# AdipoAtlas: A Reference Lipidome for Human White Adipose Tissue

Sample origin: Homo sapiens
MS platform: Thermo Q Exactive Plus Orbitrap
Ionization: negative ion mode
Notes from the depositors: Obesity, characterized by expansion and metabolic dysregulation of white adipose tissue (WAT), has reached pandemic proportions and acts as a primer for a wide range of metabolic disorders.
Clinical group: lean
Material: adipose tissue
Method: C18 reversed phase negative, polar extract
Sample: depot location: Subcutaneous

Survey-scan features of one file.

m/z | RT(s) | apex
762.563 | 971 | 4.3e4
146.961 | 972 | 1.3e5
451.291 | 972 | 1.2e5
147.066 | 972 | 4.1e4
584.489 | 972 | 7.6e4
806.533 | 972 | 7.5e4
751.577 | 972 | 5.1e4
648.482 | 972 | 4.0e4
564.499 | 973 | 8.5e4
747.598 | 973 | 7.3e4
752.524 | 973 | 5.6e4
689.548 | 973 | 4.1e4
475.359 | 974 | 5.4e4
100.905 | 974 | 2.4e5
788.552 | 974 | 2.2e5
786.528 | 974 | 5.9e4
254.990 | 974 | 4.2e4
750.507 | 975 | 2.7e5
750.574 | 976 | 3.4e5
808.549 | 976 | 1.3e5
789.556 | 976 | 1.0e5
818.533 | 976 | 6.7e4
799.548 | 976 | 5.2e4
186.894 | 976 | 4.4e4
790.538 | 977 | 8.6e5
687.540 | 977 | 4.4e5
1450.131 | 977 | 2.6e5
817.559 | 977 | 2.3e5
776.523 | 977 | 1.8e5
714.507 | 977 | 9.3e4
134.865 | 978 | 9.7e5
877.523 | 978 | 1.2e5
799.527 | 978 | 9.4e4
659.513 | 978 | 9.0e4
764.555 | 978 | 8.3e4
747.530 | 978 | 7.9e4
781.631 | 978 | 6.5e4
519.366 | 978 | 5.4e4
831.526 | 978 | 5.2e4
818.561 | 978 | 4.7e4
832.511 | 978 | 4.4e4
689.548 | 978 | 4.3e4
834.565 | 978 | 4.2e4
946.513 | 978 | 3.9e4
100.905 | 979 | 2.3e5
226.966 | 979 | 1.4e5
805.523 | 979 | 6.7e4
582.511 | 979 | 3.6e4
134.865 | 981 | 9.0e5
883.540 | 981 | 3.5e5
850.624 | 981 | 1.5e5
951.527 | 981 | 9.7e4
945.510 | 981 | 5.8e4
835.534 | 981 | 4.9e4
918.612 | 981 | 4.3e4
722.613 | 981 | 4.0e4
184.007 | 982 | 1.4e5
819.519 | 982 | 4.6e4
206.972 | 985 | 3.1e5
861.549 | 985 | 2.2e5
818.515 | 985 | 9.8e4
139.007 | 986 | 1.7e5
184.007 | 986 | 1.7e5
788.523 | 986 | 6.9e4
913.522 | 986 | 6.2e4
775.588 | 986 | 4.6e4
762.507 | 987 | 8.3e4
810.565 | 987 | 5.9e4
844.531 | 987 | 4.7e5
773.581 | 987 | 4.0e5
720.497 | 987 | 2.0e5
184.007 | 987 | 1.9e5
912.519 | 987 | 1.3e5
746.513 | 987 | 1.2e5
784.549 | 987 | 6.9e4
766.514 | 987 | 4.7e4
1479.109 | 987 | 4.4e4
139.007 | 988 | 1.8e5
836.580 | 988 | 4.0e4
135.010 | 992 | 5.2e4
830.572 | 992 | 4.3e4
716.521 | 992 | 4.0e4
556.494 | 993 | 5.7e4
226.966 | 994 | 5.6e4
206.972 | 995 | 2.7e5
885.549 | 995 | 7.9e5
894.547 | 995 | 6.1e5
744.563 | 995 | 3.1e5
829.569 | 995 | 2.5e5
920.562 | 995 | 2.3e5
766.538 | 995 | 1.2e5
953.536 | 995 | 4.4e4
922.569 | 995 | 4.2e4
1030.521 | 995 | 4.1e4
817.534 | 995 | 4.0e4
843.550 | 995 | 3.8e4
962.534 | 996 | 1.4e5
988.550 | 996 | 5.7e4
956.517 | 996 | 4.6e4
184.007 | 997 | 1.5e5
